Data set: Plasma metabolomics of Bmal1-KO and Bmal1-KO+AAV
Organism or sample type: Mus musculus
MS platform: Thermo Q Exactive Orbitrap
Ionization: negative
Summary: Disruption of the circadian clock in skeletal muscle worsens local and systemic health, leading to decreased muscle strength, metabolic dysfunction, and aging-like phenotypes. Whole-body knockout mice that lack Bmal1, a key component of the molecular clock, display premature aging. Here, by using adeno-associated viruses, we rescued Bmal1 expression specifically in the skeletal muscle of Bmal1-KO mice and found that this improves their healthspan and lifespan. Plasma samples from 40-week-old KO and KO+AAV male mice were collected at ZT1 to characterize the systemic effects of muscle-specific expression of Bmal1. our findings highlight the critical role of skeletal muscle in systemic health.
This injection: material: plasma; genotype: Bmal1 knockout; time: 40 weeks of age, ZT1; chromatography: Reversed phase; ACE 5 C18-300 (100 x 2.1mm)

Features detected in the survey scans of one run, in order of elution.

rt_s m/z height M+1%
993 465.223 1.4e5 -
995 423.251 2.1e5 25
997 874.560 2.1e5 57
999 373.235 2.8e5 25
1001 828.572 3.7e5 -
1001 267.233 1.0e5 -
1005 313.078 1.8e5 25
1005 165.041 1.4e5 -
1005 115.040 1.6e5 6
1009 103.040 1.8e5 -
1009 157.012 5.5e5 -
1009 248.960 3.4e5 6
1009 129.976 2.7e5 -
1009 145.087 2.3e5 -
1009 131.071 2.3e5 -
1009 99.925 2.2e5 13
1009 316.947 1.6e5 7
1009 159.102 1.5e5 -
1011 473.363 1.3e5 35
1012 142.996 1.1e5 -
1014 373.235 1.4e5 23
1015 173.118 3.7e5 10
1015 180.973 3.4e5 -
1015 399.251 2.4e5 24
1017 102.956 2.0e5 -
1020 173.926 1.6e5 -
1020 174.002 1.2e5 -
1020 115.921 8.2e5 12
1020 579.389 7.4e5 37
1020 144.923 7.0e5 -
1020 100.933 3.7e5 -
1020 117.928 3.0e5 8
1020 894.547 1.1e5 50
1020 114.934 1.7e5 -
1021 109.040 4.7e5 -
1021 146.923 4.6e5 -
1021 102.948 4.2e5 -
1021 124.051 2.8e5 -
1021 192.928 2.6e5 -
1021 136.051 2.4e5 -
1021 110.036 2.4e5 -
1021 145.050 2.1e5 -
1021 148.919 1.9e5 -
1021 107.025 1.8e5 -
1021 120.057 1.8e5 -
1021 171.934 1.6e5 -
1021 163.062 1.6e5 -
1021 148.051 1.5e5 -
1021 133.052 1.2e5 -
1021 95.025 1.1e5 -
1021 131.035 2.0e5 -
1021 134.036 1.7e5 -
1021 124.015 1.1e5 -
1021 132.020 1.1e5 -
1021 90.009 6.2e5 -
1021 120.020 4.0e5 4
1021 116.025 3.0e5 6
1021 80.001 2.9e5 4
1021 118.005 2.3e5 -
1021 93.009 2.0e5 4
1021 89.014 2.0e5 -
1021 103.017 1.5e5 -
1021 141.020 1.2e5 -
1028 73.016 3.7e5 -
